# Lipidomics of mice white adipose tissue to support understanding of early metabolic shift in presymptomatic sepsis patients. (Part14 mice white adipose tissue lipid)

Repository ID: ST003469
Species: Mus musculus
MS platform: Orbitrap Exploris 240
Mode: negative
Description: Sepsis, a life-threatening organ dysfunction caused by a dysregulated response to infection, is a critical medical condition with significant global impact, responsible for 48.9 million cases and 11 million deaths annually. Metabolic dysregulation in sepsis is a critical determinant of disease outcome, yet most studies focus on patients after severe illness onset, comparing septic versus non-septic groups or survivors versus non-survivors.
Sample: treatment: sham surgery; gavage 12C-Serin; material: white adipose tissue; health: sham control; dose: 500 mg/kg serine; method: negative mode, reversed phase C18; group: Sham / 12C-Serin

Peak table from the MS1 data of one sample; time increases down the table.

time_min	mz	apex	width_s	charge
4.64	797.146	4.3e5	7	1
4.65	829.134	1.6e6	7	1
4.65	725.121	8.6e5	8	1
4.65	736.016	8.3e5	8	1
4.65	884.034	3.4e5	7	-
4.66	858.087	2.7e6	7	1
4.68	221.842	3.4e5	12	-
4.69	219.845	4.9e5	12	-
4.69	833.114	2.9e5	3	-
4.70	206.973	1.4e6	14	1
4.70	205.840	3.9e5	12	-
4.70	207.837	3.8e5	12	-
4.71	706.023	5.7e5	3	1
4.71	714.055	4.3e5	3	-
4.71	716.052	3.2e5	3	-
4.71	705.027	2.8e5	2	-
4.71	910.004	2.7e5	3	1
4.72	695.130	7.6e5	3	1
4.74	876.158	3.0e6	14	-
4.74	743.138	2.5e6	5	1
4.74	673.097	1.1e6	7	-
4.75	671.097	2.4e6	5	-
4.75	579.070	2.0e6	4	-
4.75	791.143	1.4e6	3	1
4.75	871.183	6.6e5	8	-
4.76	921.030	1.1e6	8	-
4.76	823.114	9.5e5	6	-
4.77	804.118	2.6e6	7	1
4.77	200.802	9.4e5	5	-
4.77	858.116	8.6e5	7	-
4.77	944.065	7.8e5	7	-
4.77	227.493	7.5e5	7	-
4.77	505.123	7.2e5	7	-
4.77	847.205	7.1e5	6	-
4.77	887.115	5.4e5	7	-
4.78	804.100	3.0e6	7	1
4.78	804.296	2.7e6	6	-
4.78	820.186	2.6e6	9	1
4.78	828.196	2.4e6	5	-
4.78	783.189	1.5e6	4	1
4.78	304.914	1.5e6	20	-
4.78	821.115	1.5e6	5	-
4.78	507.121	1.2e6	5	-
4.78	838.176	1.1e6	5	-
4.78	227.022	8.5e5	5	-
4.78	200.797	7.4e5	5	-
4.78	508.121	7.3e5	6	-
4.78	848.207	7.3e5	5	-
4.78	201.302	6.5e5	5	-
4.80	581.139	1.7e6	7	1
4.80	203.074	1.5e6	6	-
4.80	822.116	1.2e6	6	-
4.80	918.032	9.5e5	9	1
4.80	837.173	8.1e5	7	-
4.80	201.052	8.0e5	6	-
4.80	391.091	7.3e5	7	-
4.80	942.069	5.7e5	13	-
4.81	857.115	1.4e6	7	-
4.81	920.030	1.3e6	14	-
4.81	922.028	1.1e6	10	1
4.81	201.071	1.1e6	4	-
4.81	847.086	5.8e5	7	-
4.81	433.102	4.7e5	4	-
4.82	887.051	2.0e6	23	1
4.82	909.077	1.8e6	6	1
4.82	954.121	1.0e6	6	1
4.82	859.114	9.1e5	7	1
4.82	924.143	5.7e5	3	-
4.83	581.068	6.5e5	3	-
4.83	839.173	5.0e5	2	-
4.83	907.060	4.8e5	10	-
4.84	713.146	1.4e6	4	1
4.85	759.151	1.1e6	4	1
4.85	747.118	3.4e5	3	-
4.85	915.192	2.7e5	3	-
4.86	877.159	1.5e6	13	-
4.87	715.125	4.9e5	5	1
4.88	893.155	2.0e6	5	1
4.88	939.161	6.4e5	5	1
4.88	943.069	3.9e5	5	-
4.88	905.062	3.5e5	8	-
4.90	695.129	5.6e5	4	1
4.91	715.057	2.7e5	3	-
4.92	339.199	3.3e5	24	-
4.92	819.141	2.9e5	3	-
4.94	857.131	1.5e6	7	-
4.94	859.130	9.3e5	7	-
4.94	871.006	7.0e5	7	1
4.94	965.991	2.7e5	5	-
4.95	934.067	1.7e6	7	1
4.95	806.135	1.6e6	6	1
4.95	581.049	1.6e6	5	1
4.95	203.087	1.5e6	6	-
4.95	653.088	1.3e6	5	-
4.95	717.105	1.2e6	5	1
4.95	790.050	6.8e5	5	-
4.95	787.148	6.0e5	5	1
4.95	869.008	6.0e5	7	1
4.95	974.020	5.4e5	6	-
4.95	203.074	5.0e5	5	-
4.95	881.036	4.7e5	7	-
4.95	930.061	4.3e5	8	1
4.95	815.140	4.0e5	5	1
4.95	599.059	3.3e5	5	1
4.95	919.166	3.2e5	7	1
4.95	881.116	2.8e5	6	-
4.96	699.095	2.7e6	5	1
4.96	877.113	1.1e6	5	-
4.96	879.039	4.7e5	8	-
4.96	445.084	4.4e5	16	1
4.96	672.025	3.8e5	5	-
4.97	905.978	1.5e6	7	1
4.97	858.131	1.2e6	7	-
4.97	903.980	1.2e6	6	1
4.97	878.115	1.0e6	5	1
4.97	654.087	9.9e5	5	1
4.97	938.091	9.6e5	7	1
4.97	948.118	5.6e5	6	1
4.97	889.056	4.3e5	9	-
4.97	976.020	4.2e5	7	1
4.97	447.064	3.3e5	9	-
4.97	984.049	3.2e5	7	1
4.97	873.068	3.1e5	4	-
4.97	872.065	2.9e5	6	-
4.97	491.000	2.7e5	4	-
4.98	849.111	1.3e6	5	1
4.98	808.136	7.1e5	6	1
4.98	799.140	5.3e5	11	-
4.98	729.085	4.4e5	7	1
4.98	657.066	3.3e5	4	-
4.98	975.023	3.2e5	7	-
4.98	821.140	3.1e5	7	-
4.99	699.185	1.2e6	5	1
4.99	655.065	4.7e5	4	-
4.99	912.018	4.0e5	7	1
5.00	819.066	4.4e5	7	-
5.00	656.069	3.7e5	7	-
5.00	828.093	2.9e5	5	1
5.00	521.082	2.7e5	12	-
5.01	908.024	3.3e5	6	1
5.01	944.071	2.8e5	5	-
5.03	794.172	4.6e5	5	-
5.04	920.032	6.3e5	13	-
5.05	793.170	4.6e5	3	-
5.05	579.070	4.3e5	12	-
5.07	848.057	1.1e6	9	1
5.07	858.087	8.0e5	9	1
5.07	829.134	4.3e5	10	1
5.10	939.161	3.7e5	7	1
5.10	1028.050	2.7e5	5	1
5.11	1007.148	3.4e5	5	1
5.12	917.098	5.3e5	5	1
5.12	938.000	4.4e5	5	-
5.12	939.000	4.3e5	4	-
5.13	893.155	1.2e6	7	1
5.13	927.971	5.5e5	5	1
5.13	841.080	4.5e5	5	1
5.13	939.997	4.3e5	5	1
5.13	922.080	3.9e5	11	1
5.13	990.026	2.7e5	12	1
5.14	803.105	2.9e6	5	1
5.14	849.111	1.9e6	5	1
5.14	727.109	8.9e5	9	-
5.14	839.083	3.9e5	6	1
5.14	1067.115	3.5e5	6	1
5.14	866.105	2.8e5	4	1
5.15	817.157	1.6e6	6	1
5.15	999.130	1.3e6	5	1
5.15	670.122	5.3e5	6	-
5.15	991.097	3.5e5	5	1
5.15	1079.985	3.4e5	6	1
5.15	863.071	3.1e5	5	1
5.15	989.099	2.9e5	6	1
5.16	728.108	1.5e6	8	1
5.16	667.135	1.1e6	8	1
5.16	798.102	8.6e5	5	1
5.16	689.156	7.6e5	5	1
5.16	669.121	7.1e5	10	-
5.16	792.074	6.9e5	6	1
5.16	655.064	6.1e5	7	1
5.16	662.084	4.6e5	7	1
5.16	716.175	4.5e5	5	1
5.16	593.122	3.5e5	6	-
5.16	710.019	3.3e5	8	1
5.18	788.073	1.9e6	5	1
5.18	653.180	1.7e6	5	1
5.18	745.118	1.3e6	6	1
5.18	769.146	1.1e6	5	1
5.18	738.135	1.1e6	6	1
5.18	778.044	1.1e6	5	1
5.18	371.066	6.8e5	10	1
5.18	767.172	5.0e5	5	1
5.18	507.121	5.0e5	7	-
5.18	712.059	3.9e5	8	1
5.18	699.185	3.6e5	4	1
5.19	461.116	1.4e6	8	1
5.19	764.037	7.7e5	8	1
5.19	774.066	5.4e5	6	1
5.19	623.168	4.9e5	6	1
5.19	533.156	3.6e5	6	1
5.19	609.135	3.2e5	5	1
5.20	579.161	1.0e6	6	1
5.20	800.142	3.8e5	8	1
5.20	697.992	3.7e5	8	-
5.20	732.175	3.3e5	6	1
5.20	949.163	2.8e5	8	1
5.21	793.137	1.6e6	4	1
5.21	206.973	1.2e6	19	-
5.21	914.009	1.1e6	6	1
5.21	924.052	8.5e5	6	1
5.21	693.997	6.7e5	8	1
5.21	818.066	6.3e5	8	1
5.21	859.131	6.2e5	8	1
5.21	905.978	6.0e5	5	1
5.21	934.083	5.8e5	6	1
5.21	903.981	4.8e5	5	1
5.21	808.037	4.7e5	10	1
5.21	219.845	4.6e5	16	-
5.21	256.955	3.5e5	20	-
5.21	871.143	3.0e5	6	-
5.21	205.840	2.9e5	19	-
5.22	705.027	2.1e6	8	-
5.22	916.007	1.3e6	6	1
5.22	907.116	7.4e5	5	-
5.22	998.094	7.2e5	5	1
5.22	996.096	6.4e5	5	1
5.22	709.021	6.2e5	8	-
5.22	810.034	5.5e5	8	1
5.22	727.081	5.1e5	6	-
5.22	977.170	4.9e5	5	1
5.22	210.950	3.8e5	18	-
5.22	1006.125	3.0e5	6	1
5.22	872.145	2.8e5	5	-
5.22	709.181	2.7e5	7	1
5.23	221.842	3.2e5	16	-
5.23	932.106	2.7e5	12	1
5.25	207.837	2.7e5	20	-
5.27	840.008	1.3e6	4	1
5.27	838.012	1.1e6	4	1
5.27	755.114	8.6e5	3	1
5.27	829.118	5.3e5	3	1
5.27	774.038	5.3e5	3	-
5.27	829.980	5.2e5	3	1
5.27	850.037	4.7e5	5	1
5.27	848.041	4.6e5	3	-
5.27	827.981	3.6e5	3	1
5.28	595.100	4.9e5	8	-
5.28	785.068	2.7e5	3	-
5.32	891.060	1.4e6	8	-
5.32	815.141	1.2e6	7	-
5.32	816.143	1.1e6	6	-
5.32	836.035	1.0e6	6	-
5.32	877.038	8.9e5	7	-
5.32	867.007	6.9e5	7	-
5.32	901.039	5.6e5	8	-
5.32	201.071	4.0e5	6	-
5.32	938.041	3.4e5	7	1
5.32	805.117	3.3e5	7	-
5.33	653.088	2.8e6	5	1
5.33	873.998	2.6e6	7	-
5.33	203.087	2.0e6	6	-
5.33	833.034	1.8e6	7	1
5.33	891.011	1.3e6	6	1
5.33	876.038	9.9e5	8	-
5.33	802.122	8.2e5	6	1
5.33	203.074	7.3e5	6	-
5.33	849.110	6.3e5	5	1
5.33	930.013	5.6e5	6	1
5.33	843.064	4.8e5	6	1
5.33	956.051	4.7e5	5	-
5.34	811.128	2.6e6	6	1
5.34	785.111	1.0e6	6	1
5.34	827.095	5.7e5	5	1
5.34	1014.087	4.3e5	7	1
5.34	841.032	4.2e5	5	-
5.34	828.153	4.1e5	7	-
5.34	227.493	3.3e5	5	-
5.35	928.013	5.6e5	5	-
5.35	837.031	5.4e5	8	-
5.35	903.034	5.2e5	6	-
5.35	902.035	4.3e5	6	-
5.36	810.132	1.7e6	8	-
5.36	863.103	1.3e6	7	1
5.36	866.006	8.9e5	7	-
5.36	831.112	8.0e5	9	-
5.36	817.141	6.9e5	6	1
5.36	903.981	6.2e5	5	-
5.36	907.975	4.3e5	6	-
5.37	874.998	8.1e5	8	-
5.37	946.020	3.0e5	3	-
5.38	242.943	4.8e5	73	-
5.39	886.059	5.2e5	7	-
5.39	808.036	5.1e5	4	-
5.39	818.068	3.5e5	5	-
5.40	934.081	5.9e5	5	1
5.40	799.140	5.3e5	5	-
5.40	906.133	2.8e5	7	1
5.42	729.178	2.3e6	12	1
5.42	846.152	3.5e5	8	1
5.42	949.160	3.2e5	5	1
5.42	871.143	2.7e5	6	1
5.43	812.041	1.8e6	9	1
5.43	816.037	1.5e6	8	1
5.43	924.057	8.6e5	7	1
5.43	655.066	8.6e5	5	1
5.43	820.069	5.0e5	13	1
5.43	727.107	4.2e5	6	1
5.43	856.181	4.0e5	6	-
5.43	235.926	3.9e5	75	-
5.43	1428.274	3.1e5	6	-
5.44	815.040	1.4e6	8	-
5.44	818.163	4.5e5	6	1
5.44	835.167	3.3e5	5	1
5.44	744.209	2.7e5	5	-
5.44	315.075	2.7e5	9	-
5.46	297.047	3.0e6	5	-
5.46	1020.018	2.6e6	7	1
5.46	842.128	2.4e6	6	1
5.46	875.147	2.3e6	5	1
5.46	929.132	2.3e6	6	1
5.46	956.152	2.0e6	6	-
5.46	957.152	2.0e6	6	1
5.46	1028.049	2.0e6	8	1
5.46	1018.020	1.9e6	7	1
5.46	1007.148	1.9e6	7	1
5.46	939.161	1.5e6	5	1
5.46	741.213	1.1e6	5	1
5.46	1448.331	6.4e5	5	1
5.46	785.180	6.3e5	7	1
5.46	857.182	3.8e5	6	-
5.46	858.180	3.5e5	5	-
5.46	874.051	3.3e5	7	1
5.46	848.151	3.3e5	7	1
5.46	827.226	3.0e5	6	1
5.46	872.053	2.8e5	8	1
5.46	983.050	2.7e5	6	1
5.46	845.075	2.7e5	8	1
5.47	371.066	1.1e6	6	1
5.47	1438.303	1.0e6	6	1
5.47	298.047	5.6e5	5	-
5.47	299.044	4.6e5	5	-
5.47	224.028	4.3e5	6	-
5.47	1429.273	3.6e5	6	1
5.47	225.025	3.4e5	6	-
5.47	1419.377	3.1e5	6	1
5.48	837.096	3.9e5	8	-
5.48	793.170	3.7e5	5	1
5.48	445.085	3.5e5	7	1
5.48	1433.272	2.9e5	6	1
5.49	814.040	2.5e6	8	-
5.49	849.112	1.2e6	5	1
5.49	1038.078	6.4e5	8	1
5.49	818.029	3.4e5	7	1
5.50	882.052	7.9e5	6	1
5.50	830.103	3.3e5	9	-
5.52	811.037	2.9e5	14	-
5.53	818.069	4.0e5	5	-
5.53	800.142	2.9e5	11	1
5.54	809.037	3.3e5	6	-
5.57	886.053	8.0e5	23	-
5.57	904.114	5.4e5	12	-
5.57	802.124	3.1e5	5	-
5.57	946.018	3.1e5	7	1
5.57	203.074	2.8e5	6	-
5.58	202.079	2.3e6	6	1
5.58	1488.287	1.6e6	4	1
5.58	953.122	1.4e6	7	1
5.58	1487.287	9.8e5	4	-
5.58	811.127	9.6e5	5	1
5.58	815.140	9.3e5	6	1
5.58	653.087	7.6e5	5	1
5.58	203.087	6.4e5	7	-
5.58	901.038	6.4e5	6	1
5.58	930.015	4.6e5	6	1
5.58	938.043	4.0e5	6	1
5.58	905.977	3.8e5	6	1
5.58	948.017	3.4e5	7	1
5.60	833.035	9.6e5	6	1
5.60	891.009	9.4e5	6	1
5.60	876.038	9.4e5	6	1
5.60	671.099	9.1e5	5	1
5.61	866.008	7.3e5	7	1
5.61	928.014	4.0e5	7	1
5.66	207.837	3.3e5	23	-
5.66	256.955	3.0e5	31	-
5.66	897.085	3.0e5	12	1
5.66	906.117	2.9e5	10	1
5.68	205.840	2.9e5	22	-
5.69	1055.995	4.2e5	6	1
5.69	219.845	3.9e5	24	-
5.69	1053.994	2.7e5	6	1
5.71	1038.078	2.2e6	6	1
5.71	1007.148	1.9e6	8	1
5.71	956.154	1.7e6	7	1
5.71	929.132	1.4e6	8	1
5.71	849.111	1.0e6	7	1
5.71	1064.026	4.0e5	5	1
5.71	965.157	3.4e5	5	1
5.71	821.115	3.3e5	7	-
5.71	1026.063	3.3e5	6	1
